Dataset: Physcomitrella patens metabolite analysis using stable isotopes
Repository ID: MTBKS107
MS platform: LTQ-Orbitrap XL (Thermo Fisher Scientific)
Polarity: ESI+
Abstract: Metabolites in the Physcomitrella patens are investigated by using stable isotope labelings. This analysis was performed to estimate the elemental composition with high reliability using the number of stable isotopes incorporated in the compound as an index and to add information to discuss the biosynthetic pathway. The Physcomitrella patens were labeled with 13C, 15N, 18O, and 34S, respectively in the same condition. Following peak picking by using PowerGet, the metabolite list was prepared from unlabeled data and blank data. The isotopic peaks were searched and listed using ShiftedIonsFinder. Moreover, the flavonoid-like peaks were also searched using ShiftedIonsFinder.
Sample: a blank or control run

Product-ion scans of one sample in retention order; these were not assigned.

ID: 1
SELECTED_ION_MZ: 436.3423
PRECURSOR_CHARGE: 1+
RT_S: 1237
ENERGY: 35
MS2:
391.0938, 999
390.4780, 228
//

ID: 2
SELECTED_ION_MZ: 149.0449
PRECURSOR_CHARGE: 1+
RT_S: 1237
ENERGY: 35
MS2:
133.0250, 999
131.0997, 24
121.0714, 29
107.1342, 24
//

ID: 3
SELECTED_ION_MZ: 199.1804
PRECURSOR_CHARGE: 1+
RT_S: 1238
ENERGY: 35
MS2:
181.0530, 154
163.2007, 34
157.9655, 999
153.0447, 25
127.0085, 25
99.9847, 243
//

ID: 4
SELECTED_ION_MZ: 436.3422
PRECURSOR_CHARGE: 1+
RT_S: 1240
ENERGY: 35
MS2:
391.1914, 999
//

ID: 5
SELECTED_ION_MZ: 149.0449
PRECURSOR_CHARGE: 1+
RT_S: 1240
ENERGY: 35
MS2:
133.0244, 999
121.0140, 57
//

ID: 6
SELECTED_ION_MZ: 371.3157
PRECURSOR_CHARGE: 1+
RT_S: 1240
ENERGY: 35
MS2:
355.1712, 702
353.0702, 267
330.0222, 210
325.0475, 202
259.1115, 999
240.8100, 589
177.1141, 80
146.9668, 878
129.0520, 768
111.1017, 138
//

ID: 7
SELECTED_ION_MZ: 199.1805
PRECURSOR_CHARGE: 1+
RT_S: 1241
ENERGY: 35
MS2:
189.8112, 20
183.9870, 24
181.1626, 175
157.9700, 999
152.9839, 21
127.0452, 34
117.1222, 56
100.0816, 230
74.0579, 590
72.0799, 21
//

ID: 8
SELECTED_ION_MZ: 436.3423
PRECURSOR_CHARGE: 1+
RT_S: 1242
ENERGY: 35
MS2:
417.7576, 20
394.8908, 31
391.1593, 999
371.8360, 20
355.2617, 26
149.1106, 29
//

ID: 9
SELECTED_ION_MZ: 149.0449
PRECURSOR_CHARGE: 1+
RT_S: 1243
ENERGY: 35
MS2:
133.1028, 999
121.1759, 42
107.1922, 31
//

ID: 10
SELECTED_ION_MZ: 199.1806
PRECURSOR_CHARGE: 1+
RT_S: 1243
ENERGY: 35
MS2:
190.1373, 49
181.1444, 191
171.0103, 26
163.1988, 30
157.9394, 999
153.1992, 32
139.0379, 30
127.0794, 33
117.0895, 53
100.0970, 270
//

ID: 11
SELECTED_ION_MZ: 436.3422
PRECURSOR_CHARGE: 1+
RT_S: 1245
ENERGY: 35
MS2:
390.9478, 999
355.0128, 20
//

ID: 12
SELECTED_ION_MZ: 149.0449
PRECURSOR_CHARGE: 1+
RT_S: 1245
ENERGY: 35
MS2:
133.0103, 999
131.0844, 28
121.1385, 43
107.1271, 23
//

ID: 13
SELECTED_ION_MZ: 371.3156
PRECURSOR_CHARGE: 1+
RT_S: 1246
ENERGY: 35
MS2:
355.0800, 406
353.1110, 131
334.9886, 94
327.2884, 76
326.0990, 82
259.1168, 999
240.7883, 368
147.1088, 432
129.0277, 478
111.0872, 96
//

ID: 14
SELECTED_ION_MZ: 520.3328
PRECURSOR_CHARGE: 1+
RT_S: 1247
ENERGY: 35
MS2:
503.3710, 999
502.7471, 151
//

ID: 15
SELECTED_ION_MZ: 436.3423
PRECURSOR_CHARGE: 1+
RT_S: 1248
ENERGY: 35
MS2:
418.1359, 29
391.0901, 999
390.4405, 79
389.7861, 36
//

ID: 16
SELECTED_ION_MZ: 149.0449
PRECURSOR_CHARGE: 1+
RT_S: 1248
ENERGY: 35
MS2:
133.0307, 999
131.1732, 27
121.1351, 57
107.1185, 28
93.0793, 28
//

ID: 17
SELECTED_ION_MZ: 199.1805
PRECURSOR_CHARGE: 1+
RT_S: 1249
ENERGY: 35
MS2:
189.9747, 21
184.0957, 21
180.9492, 194
163.0957, 22
157.9827, 999
153.0320, 29
117.1362, 76
100.0447, 251
74.0223, 553
//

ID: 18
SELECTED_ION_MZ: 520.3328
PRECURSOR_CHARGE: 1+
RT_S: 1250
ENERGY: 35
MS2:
504.1754, 197
503.2159, 999
//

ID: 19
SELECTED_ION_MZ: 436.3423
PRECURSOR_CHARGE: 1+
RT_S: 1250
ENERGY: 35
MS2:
418.0193, 22
390.9575, 999
//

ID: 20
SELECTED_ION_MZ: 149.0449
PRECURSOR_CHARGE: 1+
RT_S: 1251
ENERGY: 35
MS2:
133.0164, 999
131.1130, 28
121.1463, 66
107.0832, 30
//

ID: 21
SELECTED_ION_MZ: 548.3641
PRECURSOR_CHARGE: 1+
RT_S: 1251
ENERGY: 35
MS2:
503.3514, 999
501.8289, 34
485.1844, 24
459.3776, 23
415.1780, 38
397.1128, 20
283.3383, 22
264.9675, 32
221.1199, 24
177.1614, 39
//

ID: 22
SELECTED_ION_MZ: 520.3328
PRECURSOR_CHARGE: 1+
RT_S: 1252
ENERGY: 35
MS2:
503.2808, 999
//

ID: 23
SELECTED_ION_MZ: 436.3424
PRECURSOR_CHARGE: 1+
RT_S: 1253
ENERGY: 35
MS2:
418.0139, 40
391.0248, 999
390.2783, 84
373.1057, 23
//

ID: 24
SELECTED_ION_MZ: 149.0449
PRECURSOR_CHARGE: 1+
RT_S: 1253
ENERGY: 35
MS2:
133.0327, 999
131.0279, 31
121.1027, 61
107.1052, 41
//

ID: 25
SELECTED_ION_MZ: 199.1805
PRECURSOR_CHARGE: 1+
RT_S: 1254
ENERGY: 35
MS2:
181.1710, 170
163.1069, 36
157.9915, 999
156.8264, 26
153.0587, 33
126.9282, 24
100.1298, 242
74.0965, 521
//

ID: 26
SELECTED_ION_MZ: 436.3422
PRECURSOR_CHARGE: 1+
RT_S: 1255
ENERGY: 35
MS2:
391.0247, 999
390.3102, 82
//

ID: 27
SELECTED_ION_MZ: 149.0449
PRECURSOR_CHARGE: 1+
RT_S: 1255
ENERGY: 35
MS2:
132.9860, 999
121.0227, 54
107.0763, 36
//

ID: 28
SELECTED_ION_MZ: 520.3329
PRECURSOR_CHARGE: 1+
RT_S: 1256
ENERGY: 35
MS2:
503.9387, 22
503.1678, 999
478.6962, 25
//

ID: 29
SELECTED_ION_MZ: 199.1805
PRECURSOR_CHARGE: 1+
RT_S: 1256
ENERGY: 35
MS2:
184.0809, 27
181.0961, 159
171.1876, 21
162.9945, 32
158.0900, 999
117.0518, 57
100.0538, 200
74.0676, 649
72.0442, 27
//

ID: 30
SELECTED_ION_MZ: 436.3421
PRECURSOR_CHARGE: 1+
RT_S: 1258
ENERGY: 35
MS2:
417.9574, 41
391.0258, 999
149.1153, 22
//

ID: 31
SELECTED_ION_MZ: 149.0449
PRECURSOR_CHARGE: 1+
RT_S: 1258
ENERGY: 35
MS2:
133.0404, 999
131.0615, 24
121.1250, 42
107.1288, 33
//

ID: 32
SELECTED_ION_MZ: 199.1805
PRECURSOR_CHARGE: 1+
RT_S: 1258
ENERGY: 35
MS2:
181.0624, 203
163.0501, 38
157.9807, 999
157.0391, 26
153.0950, 25
139.1723, 22
126.9600, 32
117.0220, 55
100.0653, 234
74.0383, 613
//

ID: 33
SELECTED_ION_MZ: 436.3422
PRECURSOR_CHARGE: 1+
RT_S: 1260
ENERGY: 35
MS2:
390.9679, 999
355.2151, 33
260.8021, 24
149.1307, 20
//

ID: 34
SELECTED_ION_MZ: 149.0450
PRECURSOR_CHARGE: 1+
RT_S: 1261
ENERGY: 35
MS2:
133.0329, 999
121.0942, 29
107.0688, 29
//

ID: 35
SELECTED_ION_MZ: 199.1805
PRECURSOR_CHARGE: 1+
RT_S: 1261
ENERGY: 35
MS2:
189.9576, 40
181.1168, 171
163.1343, 31
157.9653, 999
153.0859, 30
117.0823, 47
100.1080, 249
74.0416, 631
//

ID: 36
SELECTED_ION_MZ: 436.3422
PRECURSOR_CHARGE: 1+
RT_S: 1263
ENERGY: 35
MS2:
391.1284, 999
390.4635, 235
//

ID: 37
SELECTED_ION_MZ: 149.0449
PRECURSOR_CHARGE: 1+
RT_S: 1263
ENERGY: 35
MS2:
133.0297, 999
131.0730, 26
121.1561, 41
//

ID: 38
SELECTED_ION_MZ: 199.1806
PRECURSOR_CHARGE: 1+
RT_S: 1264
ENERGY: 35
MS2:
181.1096, 197
163.1613, 35
158.0615, 999
141.1132, 22
117.1446, 47
100.0838, 210
74.0671, 622
//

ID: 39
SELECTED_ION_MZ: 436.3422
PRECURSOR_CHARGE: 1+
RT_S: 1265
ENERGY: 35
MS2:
417.9701, 20
390.9791, 999
149.0252, 28
//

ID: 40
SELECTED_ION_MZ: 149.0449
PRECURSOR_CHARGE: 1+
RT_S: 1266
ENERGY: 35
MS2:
133.0365, 999
121.0343, 66
//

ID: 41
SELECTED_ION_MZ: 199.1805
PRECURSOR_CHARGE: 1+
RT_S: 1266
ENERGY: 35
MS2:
181.0278, 179
171.1374, 27
163.0835, 33
157.9528, 999
153.0696, 23
139.0437, 24
127.0615, 28
100.0502, 232
74.0577, 693
72.0330, 33
//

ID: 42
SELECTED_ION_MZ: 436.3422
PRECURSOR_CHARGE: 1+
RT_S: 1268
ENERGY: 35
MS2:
417.9685, 51
394.9615, 26
391.1808, 999
//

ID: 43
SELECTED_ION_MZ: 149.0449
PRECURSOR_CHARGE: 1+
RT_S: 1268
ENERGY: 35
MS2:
133.0339, 999
131.1348, 27
121.0416, 44
107.2364, 20
//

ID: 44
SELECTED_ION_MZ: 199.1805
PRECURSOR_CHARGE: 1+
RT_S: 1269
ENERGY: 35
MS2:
181.1968, 185
178.1845, 31
171.1733, 37
163.2041, 35
157.9788, 999
126.9222, 39
100.1252, 278
74.0511, 762
72.0004, 32
//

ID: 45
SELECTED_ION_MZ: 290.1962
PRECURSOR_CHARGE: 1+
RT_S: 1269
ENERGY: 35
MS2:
273.0093, 266
272.1382, 509
266.8579, 473
248.9953, 432
245.2347, 171
231.1752, 83
227.1197, 999
218.9306, 111
213.9312, 88
190.1851, 98
//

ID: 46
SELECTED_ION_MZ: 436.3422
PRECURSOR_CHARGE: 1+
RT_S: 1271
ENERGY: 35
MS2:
391.0207, 999
390.3710, 117
//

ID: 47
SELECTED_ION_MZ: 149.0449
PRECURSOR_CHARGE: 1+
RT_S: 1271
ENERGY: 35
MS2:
133.0177, 999
131.0753, 28
107.0790, 25
//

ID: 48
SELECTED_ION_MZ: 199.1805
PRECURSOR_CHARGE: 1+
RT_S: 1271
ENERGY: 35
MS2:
181.1258, 226
171.2149, 29
163.1373, 29
158.0246, 999
126.9902, 25
121.0457, 27
117.0832, 51
100.1305, 212
74.0282, 542
72.0615, 27
//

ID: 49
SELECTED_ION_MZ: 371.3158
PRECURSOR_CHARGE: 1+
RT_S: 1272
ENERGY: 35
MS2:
355.2104, 253
352.9531, 130
330.0431, 103
325.0450, 55
258.9959, 999
240.8868, 402
239.7465, 133
147.0838, 397
129.0686, 426
111.0901, 108
//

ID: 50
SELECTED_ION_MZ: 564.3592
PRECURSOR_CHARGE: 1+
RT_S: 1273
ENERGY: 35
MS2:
547.1962, 999
//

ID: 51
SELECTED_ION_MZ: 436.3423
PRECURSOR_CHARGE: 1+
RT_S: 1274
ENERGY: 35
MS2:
391.0772, 999
390.1916, 103
260.8521, 21
149.0300, 42
//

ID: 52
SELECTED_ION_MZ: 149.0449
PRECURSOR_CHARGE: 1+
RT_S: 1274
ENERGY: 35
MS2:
132.9733, 999
131.1173, 25
121.0938, 50
//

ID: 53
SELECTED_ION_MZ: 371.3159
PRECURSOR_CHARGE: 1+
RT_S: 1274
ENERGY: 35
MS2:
355.0534, 325
353.0678, 158
335.0425, 43
325.1792, 80
259.1326, 999
183.2064, 33
147.1096, 456
133.1491, 96
129.0954, 503
111.0286, 103
//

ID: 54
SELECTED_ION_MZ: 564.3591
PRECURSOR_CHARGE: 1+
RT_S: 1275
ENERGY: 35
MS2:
548.2429, 191
547.2331, 999
//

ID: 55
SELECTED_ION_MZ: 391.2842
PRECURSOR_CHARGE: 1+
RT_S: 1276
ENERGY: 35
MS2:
373.1404, 26
349.8274, 37
279.0945, 347
167.1413, 218
149.0175, 999
//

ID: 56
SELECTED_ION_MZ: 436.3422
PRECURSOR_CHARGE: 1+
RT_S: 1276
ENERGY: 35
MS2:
391.1411, 999
390.4431, 79
260.7663, 21
//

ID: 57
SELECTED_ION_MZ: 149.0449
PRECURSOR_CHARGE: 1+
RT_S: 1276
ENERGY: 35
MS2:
133.0092, 999
121.1377, 29
107.0852, 24
//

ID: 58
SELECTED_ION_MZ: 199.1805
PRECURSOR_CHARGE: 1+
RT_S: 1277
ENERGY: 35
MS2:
181.0937, 152
178.1448, 24
157.9163, 999
127.1603, 27
100.0897, 212
74.0502, 704
//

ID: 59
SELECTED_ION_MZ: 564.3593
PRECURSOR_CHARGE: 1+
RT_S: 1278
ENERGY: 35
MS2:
547.2350, 999
503.1529, 22
//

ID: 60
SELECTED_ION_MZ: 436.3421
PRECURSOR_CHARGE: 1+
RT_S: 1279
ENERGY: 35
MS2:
391.1452, 999
390.4711, 189
149.0829, 26
//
